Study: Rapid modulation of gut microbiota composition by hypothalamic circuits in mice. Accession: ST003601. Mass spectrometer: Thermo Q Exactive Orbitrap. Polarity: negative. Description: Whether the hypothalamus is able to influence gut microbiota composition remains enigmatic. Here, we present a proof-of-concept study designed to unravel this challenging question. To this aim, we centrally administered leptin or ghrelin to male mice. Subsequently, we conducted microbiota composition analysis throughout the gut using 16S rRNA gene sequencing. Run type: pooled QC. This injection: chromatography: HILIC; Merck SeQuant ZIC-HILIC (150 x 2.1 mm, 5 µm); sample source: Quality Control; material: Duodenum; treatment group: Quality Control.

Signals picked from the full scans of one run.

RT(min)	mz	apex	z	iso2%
25.82	172.9423	3.6e4	-	-
25.82	115.0161	3.4e4	-	-
25.82	136.8958	3.2e4	-	-
25.87	163.8407	1.1e5	-	-
25.87	172.8311	1.0e5	-	-
25.87	157.8844	8.4e4	-	-
25.87	265.8771	6.0e4	-	-
25.87	214.9541	5.5e4	-	-
25.87	205.8404	4.0e4	-	-
25.98	137.9193	4.1e4	-	-
25.98	219.0150	3.9e4	-	-
25.98	163.9300	3.7e4	-	-
26.03	182.9978	1.4e5	-	-
26.03	91.0227	7.5e4	-	-
26.03	114.9911	5.4e4	-	-
26.03	183.0048	4.8e4	-	-
26.03	220.9626	4.2e4	-	-
26.03	325.2387	2.6e4	-	-
26.08	190.8595	2.0e5	1	25
26.08	146.9608	9.6e4	-	-
26.08	182.8976	6.5e4	-	-
26.08	171.0787	5.3e4	-	-
26.08	188.8586	4.0e4	-	-
26.08	292.8962	3.8e4	-	-
26.08	186.8928	3.3e4	-	-
26.08	181.0378	3.2e4	-	-
26.08	176.8442	3.0e4	-	-
26.14	68.9958	5.6e5	-	-
26.14	126.8822	8.4e4	-	-
26.14	158.0833	8.2e4	-	-
26.14	132.0679	4.4e4	-	-
26.14	313.9310	3.8e4	-	-
26.14	118.0241	2.9e4	-	-
26.19	139.0049	4.9e4	-	-
26.19	88.0046	4.7e4	-	-
26.19	187.7925	2.8e4	-	-
26.24	148.0449	4.8e4	-	-
26.24	113.0258	3.9e4	-	-
26.24	190.0189	2.8e4	-	-
26.30	170.8718	1.6e5	-	-
